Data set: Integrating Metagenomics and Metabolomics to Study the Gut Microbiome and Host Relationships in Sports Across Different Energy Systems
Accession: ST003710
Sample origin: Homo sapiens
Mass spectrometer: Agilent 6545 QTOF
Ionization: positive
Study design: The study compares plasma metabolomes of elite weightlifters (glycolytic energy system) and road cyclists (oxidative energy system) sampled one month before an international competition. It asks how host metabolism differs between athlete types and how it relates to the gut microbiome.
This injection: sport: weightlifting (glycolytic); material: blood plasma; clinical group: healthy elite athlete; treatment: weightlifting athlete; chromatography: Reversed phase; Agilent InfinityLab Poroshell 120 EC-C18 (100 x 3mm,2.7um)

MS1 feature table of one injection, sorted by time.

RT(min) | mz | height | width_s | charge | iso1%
12.95 | 503.334 | 1.3e3 | 8 | - | -
12.96 | 167.994 | 2.0e3 | 6 | - | -
12.96 | 84.946 | 1.9e3 | 19 | - | -
12.96 | 405.337 | 1.6e3 | 5 | - | -
12.96 | 277.216 | 1.4e3 | 13 | - | -
12.96 | 485.358 | 1.2e3 | 46 | - | -
12.98 | 395.241 | 2.0e3 | 6 | - | -
12.98 | 460.354 | 1.8e3 | 4 | - | -
12.98 | 112.100 | 1.4e3 | 9 | - | -
12.98 | 115.964 | 1.3e3 | 39 | - | -
13.00 | 705.482 | 1.9e3 | 5 | - | -
13.01 | 121.073 | 1.3e3 | 31 | - | -
13.03 | 473.346 | 3.3e3 | 7 | 1 | 30
13.03 | 661.453 | 1.7e3 | 8 | - | -
13.03 | 311.165 | 1.7e3 | 5 | - | -
13.03 | 123.117 | 1.4e3 | 19 | - | -
13.03 | 451.364 | 1.3e3 | 10 | - | -
13.03 | 283.263 | 1.2e3 | 9 | - | -
13.05 | 454.389 | 6.7e3 | 4 | - | -
13.05 | 468.390 | 5.6e3 | 6 | 1 | 30
13.05 | 575.285 | 5.2e3 | 6 | 1 | 37
13.05 | 232.170 | 3.7e3 | 5 | - | -
13.05 | 118.967 | 2.2e3 | 5 | - | -
13.05 | 163.112 | 2.1e3 | 5 | - | -
13.05 | 121.101 | 1.8e3 | 14 | - | -
13.05 | 101.060 | 1.8e3 | 11 | - | -
13.05 | 489.320 | 1.6e3 | 5 | - | -
13.06 | 904.479 | 3.5e3 | 30 | - | -
13.06 | 71.940 | 3.0e3 | 63 | - | -
13.06 | 74.938 | 1.3e3 | 11 | - | -
13.08 | 400.379 | 6.3e3 | 5 | 1 | 30
13.08 | 761.640 | 2.7e3 | 8 | - | -
13.08 | 617.427 | 2.7e3 | 10 | 1 | 35
13.08 | 881.486 | 1.8e3 | 26 | - | -
13.08 | 288.253 | 1.5e3 | 15 | - | -
13.08 | 406.330 | 1.3e3 | 17 | - | -
13.10 | 291.233 | 3.1e3 | 14 | - | -
13.10 | 573.400 | 3.0e3 | 10 | 1 | 48
13.10 | 381.207 | 2.8e3 | 5 | - | -
13.10 | 860.501 | 2.1e3 | 14 | 1 | 46
